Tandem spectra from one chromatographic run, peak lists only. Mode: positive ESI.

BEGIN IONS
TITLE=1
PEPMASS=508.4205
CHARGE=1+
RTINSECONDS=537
55.0528 9
69.0679 18
83.0829 11
97.0982 8
109.0978 5
137.0917 5
149.0922 5
165.0859 100
177.0492 8
177.0858 7
191.1004 9
205.1161 14
427.3440 50
445.3560 35
END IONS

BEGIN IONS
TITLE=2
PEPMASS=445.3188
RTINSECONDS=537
55.0528 12
69.0678 22
81.0673 8
83.0829 12
95.0825 8
137.0920 8
149.0916 12
151.0707 15
163.1067 9
165.0859 100
177.0856 12
191.1006 13
205.1160 13
427.3472 9
END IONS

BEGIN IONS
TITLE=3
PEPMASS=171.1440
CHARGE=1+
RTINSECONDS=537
55.0528 23
72.0422 100
83.0829 22
89.0681 92
100.1090 39
113.1037 11
154.1289 8
171.1439 94
END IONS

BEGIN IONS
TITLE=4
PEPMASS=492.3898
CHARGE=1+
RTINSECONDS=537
55.0528 13
57.0683 13
69.0678 44
81.0673 10
83.0830 24
95.0826 11
97.0980 8
109.0977 8
137.0559 7
151.0706 19
167.0651 82
193.0801 7
207.0952 9
429.3224 100
END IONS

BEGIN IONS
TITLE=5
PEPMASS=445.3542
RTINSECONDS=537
55.0528 13
57.0684 8
69.0678 24
81.0673 10
83.0829 14
95.0825 8
137.0919 9
149.0914 11
151.0706 16
165.0859 100
177.0854 12
191.1008 10
205.1158 15
427.3463 12
END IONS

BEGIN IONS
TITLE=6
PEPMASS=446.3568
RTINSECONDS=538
69.0678 11
81.0674 6
83.0829 6
95.0826 10
122.0689 10
123.0767 10
150.0630 20
151.0707 100
152.0785 8
165.0859 37
166.0894 10
191.1007 16
400.3209 8
428.3106 20
END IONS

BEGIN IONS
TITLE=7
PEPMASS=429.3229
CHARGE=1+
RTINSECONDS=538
55.0527 17
57.0683 14
69.0678 61
81.0673 16
83.0830 27
95.0825 10
97.0981 14
109.0977 9
137.0555 12
151.0705 22
165.0860 12
167.0650 100
207.0948 13
429.3214 16
END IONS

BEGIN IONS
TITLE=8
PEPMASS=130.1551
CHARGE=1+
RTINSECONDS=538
57.0684 10
59.0588 2
72.0786 7
74.0941 11
77.9963 2
87.0015 8
88.1094 38
113.9600 2
130.1551 100
END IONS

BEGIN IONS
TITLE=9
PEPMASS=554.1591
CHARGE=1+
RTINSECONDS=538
73.0445 97
91.0546 71
167.0502 6
223.0566 62
225.0358 92
227.0149 13
266.9917 14
268.9700 15
283.0219 13
285.0008 49
299.0522 50
355.0582 100
371.0892 67
373.0671 6
END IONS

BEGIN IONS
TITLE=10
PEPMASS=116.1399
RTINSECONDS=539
57.0684 2
70.0630 7
71.0835 4
72.0785 4
74.0941 42
81.0674 6
98.0935 49
116.1399 100
END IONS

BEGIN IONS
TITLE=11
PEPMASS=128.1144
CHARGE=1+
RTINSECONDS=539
59.0588 9
70.0630 100
85.0734 23
111.0883 90
128.1143 5
END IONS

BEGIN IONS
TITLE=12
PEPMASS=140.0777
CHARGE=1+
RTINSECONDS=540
55.0277 8
58.0636 100
69.0677 12
70.0630 17
72.0785 7
83.0578 36
98.0808 7
116.9682 16
123.0882 10
END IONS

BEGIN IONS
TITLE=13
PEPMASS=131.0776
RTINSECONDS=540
57.0684 12
58.0718 10
59.9495 13
77.9964 33
86.0938 23
87.0014 100
88.0015 86
88.1093 50
89.1126 40
97.0065 45
113.9603 25
115.9605 19
END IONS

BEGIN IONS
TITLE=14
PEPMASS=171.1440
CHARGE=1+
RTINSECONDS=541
55.0528 22
72.0422 100
83.0829 24
89.0682 83
100.1089 33
113.1042 4
171.1439 88
END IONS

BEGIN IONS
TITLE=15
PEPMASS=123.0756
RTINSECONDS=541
81.0423 8
82.0500 100
83.0578 7
123.0765 64
END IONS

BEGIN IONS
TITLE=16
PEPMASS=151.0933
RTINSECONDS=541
68.0473 4
69.0426 16
83.0579 10
89.0572 6
109.0725 8
110.0679 42
111.0757 100
124.0835 9
134.0672 13
151.0929 67
END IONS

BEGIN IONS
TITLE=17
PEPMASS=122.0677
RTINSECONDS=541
55.9497 16
56.0479 51
57.0318 18
62.0534 16
72.9927 16
81.0419 20
104.0673 69
105.0666 55
107.0691 19
107.9713 18
122.0675 100
END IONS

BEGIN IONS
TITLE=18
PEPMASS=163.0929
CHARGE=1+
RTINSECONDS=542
54.0325 74
81.0422 67
82.0500 68
95.0575 9
97.0729 4
122.0676 100
123.0753 46
136.0829 14
140.0774 8
163.0927 51
END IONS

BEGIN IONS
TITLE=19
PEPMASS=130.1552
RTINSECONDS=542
57.0683 10
59.0588 3
70.0631 2
72.0423 2
72.0785 8
74.0940 12
85.0733 5
87.0012 4
87.0889 2
88.1093 41
113.0672 3
130.1550 100
END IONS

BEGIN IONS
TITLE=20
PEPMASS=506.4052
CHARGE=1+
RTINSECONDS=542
69.0679 8
72.9650 6
81.0673 11
95.0825 17
137.0922 8
149.0911 11
165.0860 100
205.1162 24
225.2315 7
282.9489 7
443.3368 76
END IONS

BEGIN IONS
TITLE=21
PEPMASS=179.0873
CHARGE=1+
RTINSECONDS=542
56.0117 8
68.0474 27
69.0426 6
95.0575 54
96.0530 8
97.0367 6
97.0730 5
110.0680 11
120.0523 14
122.0672 5
136.0829 6
137.0781 100
138.0986 7
179.0872 9
END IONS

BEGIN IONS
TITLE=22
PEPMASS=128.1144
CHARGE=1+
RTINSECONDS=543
59.0588 9
70.0630 65
85.0734 34
111.0883 100
128.1142 14
END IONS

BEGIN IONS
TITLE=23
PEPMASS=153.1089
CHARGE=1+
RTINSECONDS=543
59.0587 6
68.0474 8
69.0425 6
70.0630 30
71.0583 11
85.0734 18
95.0576 22
109.0725 6
110.0680 35
111.0761 24
111.0882 34
112.0835 100
136.0827 32
153.1086 77
END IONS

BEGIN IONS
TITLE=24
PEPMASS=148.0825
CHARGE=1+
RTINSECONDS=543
66.0319 31
67.0271 5
80.0469 7
105.0666 7
107.0571 94
108.0649 6
123.9608 5
125.0669 6
148.0823 100
END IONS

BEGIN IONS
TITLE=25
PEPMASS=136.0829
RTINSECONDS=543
54.0324 5
65.8950 4
68.0474 19
91.0515 41
94.0622 6
95.0576 58
96.0651 24
109.0727 42
136.0827 100
END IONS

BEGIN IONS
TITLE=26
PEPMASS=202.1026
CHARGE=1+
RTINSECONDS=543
68.0475 5
79.0266 17
93.0419 18
119.0566 4
120.0521 33
134.0674 6
161.0772 100
179.0872 12
202.1027 23
END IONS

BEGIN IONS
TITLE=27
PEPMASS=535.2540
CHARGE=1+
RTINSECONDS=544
177.0493 4
378.3809 2
384.7213 2
405.1950 11
406.2031 2
419.2128 9
420.2189 4
433.2312 4
434.2323 6
435.2394 10
447.2018 11
461.2173 3
507.2591 8
535.2534 100
END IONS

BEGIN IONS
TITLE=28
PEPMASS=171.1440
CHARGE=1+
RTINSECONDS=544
55.0528 20
59.0588 4
70.0632 5
72.0422 90
72.0785 7
83.0830 28
89.0682 79
97.1309 4
100.1091 29
111.0882 8
113.1039 16
153.0978 4
154.1291 10
171.1439 100
END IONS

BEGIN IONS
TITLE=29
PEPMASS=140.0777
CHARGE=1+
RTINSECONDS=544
56.0481 6
57.0433 6
58.0272 19
58.0636 23
70.0630 8
71.0583 9
81.0424 7
83.0578 8
95.0575 6
97.0731 7
98.0683 100
99.0523 16
122.0676 37
140.0776 31
END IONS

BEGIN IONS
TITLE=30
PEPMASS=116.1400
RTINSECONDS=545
55.0528 2
70.0630 8
71.0834 5
72.0787 4
74.0942 47
79.0517 3
81.0673 8
98.0935 56
116.1399 100
END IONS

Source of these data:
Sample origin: Mus musculus
Mass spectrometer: Q Exactive
Study: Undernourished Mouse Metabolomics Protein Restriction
